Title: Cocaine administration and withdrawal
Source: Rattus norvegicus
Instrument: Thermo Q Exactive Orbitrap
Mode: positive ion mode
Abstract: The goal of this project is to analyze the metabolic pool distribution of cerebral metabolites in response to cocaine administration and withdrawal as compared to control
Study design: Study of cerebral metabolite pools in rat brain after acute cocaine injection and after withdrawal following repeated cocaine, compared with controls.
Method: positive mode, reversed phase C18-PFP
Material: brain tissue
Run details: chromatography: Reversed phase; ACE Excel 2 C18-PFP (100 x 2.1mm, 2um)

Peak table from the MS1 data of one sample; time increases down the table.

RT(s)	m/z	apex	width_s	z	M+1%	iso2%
134	281.2	1.4e5	2	-	-	-
134	205.1	2.7e7	2	1	12	1
134	188.1	4.6e5	2	1	14	-
135	408.8	2.5e6	2	1	22	3
135	288.3	2.9e5	2	1	22	-
136	457.5	1.7e5	2	-	-	-
138	612.2	1.8e5	2	-	-	-
138	316.2	1.5e5	2	1	25	-
139	367.9	1.6e5	4	-	-	-
139	612.5	3.0e5	2	-	-	-
140	301.3	1.0e6	2	1	24	4
140	459.7	4.1e5	3	-	-	-
140	481.9	3.1e5	2	1	6	-
140	368.0	1.8e5	3	-	-	-
141	253.3	1.8e5	4	-	-	-
142	206.1	1.7e5	2	-	-	-
143	130.2	2.3e6	2	1	10	-
146	267.1	1.5e5	2	1	16	10
146	606.0	1.4e5	2	1	19	-
147	527.0	1.7e5	3	1	10	-
147	395.5	1.6e5	3	1	12	-
147	413.1	1.4e5	2	1	26	-
148	300.1	3.4e5	2	-	-	-
148	206.1	1.6e5	2	-	-	-
148	375.1	1.5e5	2	1	27	-
148	224.1	5.3e5	2	1	15	-
148	114.2	4.0e5	3	1	14	-
148	240.9	2.1e5	2	1	17	10
148	237.1	1.4e5	2	1	18	-
149	596.2	3.9e5	2	-	-	-
149	261.2	2.3e5	2	-	-	-
149	794.4	2.2e5	2	1	18	-
149	477.2	1.9e5	2	-	-	-
149	354.1	3.1e5	2	1	21	-
150	359.4	1.8e5	2	-	-	-
151	227.2	2.7e5	18	-	-	-
152	481.0	2.9e5	3	1	9	-
153	197.1	5.7e5	2	-	-	-
153	198.1	1.9e5	2	-	-	-
153	402.5	2.2e5	3	-	-	-
